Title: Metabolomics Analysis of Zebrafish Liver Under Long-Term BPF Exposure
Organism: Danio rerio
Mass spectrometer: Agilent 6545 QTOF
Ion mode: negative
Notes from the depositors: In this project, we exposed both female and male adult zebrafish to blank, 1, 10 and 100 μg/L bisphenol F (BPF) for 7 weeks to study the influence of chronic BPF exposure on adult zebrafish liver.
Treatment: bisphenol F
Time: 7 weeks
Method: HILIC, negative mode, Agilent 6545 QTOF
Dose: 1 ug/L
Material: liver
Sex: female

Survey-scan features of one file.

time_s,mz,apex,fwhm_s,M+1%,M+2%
24,119.0,1.2e4,7,-,-
34,119.0,1.1e4,9,-,-
38,171.0,8.1e2,17,-,-
38,83.0,6.5e2,19,-,-
39,143.1,4.9e2,8,-,-
40,77.0,8.5e2,67,-,-
41,95.0,1.4e4,68,-,-
41,89.0,8.7e2,18,-,-
41,75.0,5.5e2,43,-,-
41,157.1,4.6e2,9,-,-
43,311.2,9.0e2,10,-,-
44,104.0,1.7e3,21,-,-
45,166.1,2.7e3,23,-,-
46,208.9,6.8e2,16,-,-
47,173.0,3.2e3,16,12,-
47,336.9,1.3e3,16,-,-
47,169.1,7.2e2,16,-,-
48,343.1,4.7e2,15,-,-
49,143.1,4.7e2,13,-,-
50,154.9,6.6e2,14,-,-
53,683.3,1.9e3,4,-,-
54,509.3,6.7e4,5,22,4
54,507.3,1.2e3,4,-,-
54,495.3,7.5e2,4,-,-
55,865.5,7.5e4,6,41,10
55,525.3,7.7e2,5,-,-
55,250.0,6.5e2,26,-,-
56,265.1,6.7e3,6,15,-
56,311.2,5.0e3,7,18,-
56,325.2,4.5e3,6,18,-
56,473.3,3.9e3,7,31,-
56,279.2,2.9e3,6,-,-
56,339.2,2.7e3,6,16,-
56,298.9,2.1e3,6,-,-
56,747.5,2.0e3,5,39,-
56,773.5,1.2e3,5,-,-
56,590.4,7.3e2,6,-,-
56,489.3,6.9e2,6,-,-
56,309.2,5.9e2,8,-,-
56,769.5,5.1e2,4,-,-
57,321.2,3.5e3,6,17,-
57,297.2,1.7e3,8,-,-
57,434.2,1.7e3,7,28,-
57,388.2,9.1e2,5,-,-
57,386.2,7.5e2,5,-,-
58,283.3,3.3e4,3,-,-
58,362.2,3.9e3,7,20,-
58,605.4,3.1e3,6,35,-
58,408.2,1.4e3,7,-,-
58,261.0,8.3e2,5,-,-
58,337.3,7.8e2,11,-,-
58,719.5,7.2e2,5,-,-
58,229.1,6.9e2,5,-,-
58,269.2,6.1e2,7,-,-
58,360.2,5.6e2,6,-,-
59,327.2,2.1e5,6,9,10
59,281.3,1.0e5,7,14,-
59,883.5,3.1e4,5,36,-
59,301.2,2.5e4,7,16,26
59,881.5,2.1e4,5,39,-
59,885.6,1.4e4,5,31,9
59,834.5,1.1e4,6,40,15
59,806.5,5.3e3,5,42,24
59,879.5,2.6e3,6,48,-
59,331.3,1.8e3,7,-,-
59,909.6,1.7e3,5,39,-
59,307.3,1.5e3,6,-,-
59,305.2,1.4e3,6,-,-
59,907.5,1.3e3,5,58,-
59,905.5,9.8e2,5,42,-
59,591.4,8.3e2,6,-,-
59,499.3,8.2e2,6,-,-
59,832.5,8.0e2,5,72,-
59,911.6,7.0e2,5,-,-
59,143.1,5.4e2,5,-,-
59,355.3,5.4e2,6,-,-
60,279.2,5.6e4,7,13,-
60,249.0,4.5e4,28,-,-
60,284.3,1.6e4,3,25,-
60,855.5,5.6e3,6,48,-
60,857.5,4.3e3,6,41,18
60,277.2,2.7e3,8,15,-
60,454.2,1.7e3,6,29,-
60,285.3,1.4e3,4,-,-
60,267.2,9.0e2,7,-,-
60,305.2,8.6e2,6,-,-
60,903.5,6.7e2,5,-,-
60,275.2,6.2e2,7,-,-
60,655.4,5.7e2,4,-,-
60,869.5,5.3e2,8,-,-
61,429.4,7.8e3,6,27,-
61,309.2,2.2e3,5,29,-
61,697.3,1.6e3,5,-,-
61,378.2,1.3e3,5,-,-
61,513.3,5.0e2,9,-,-
61,395.2,4.6e2,4,-,-
62,293.2,2.5e4,6,12,2
62,374.2,8.5e3,5,18,-
62,253.2,4.5e3,4,20,-
62,687.6,1.5e3,4,42,-
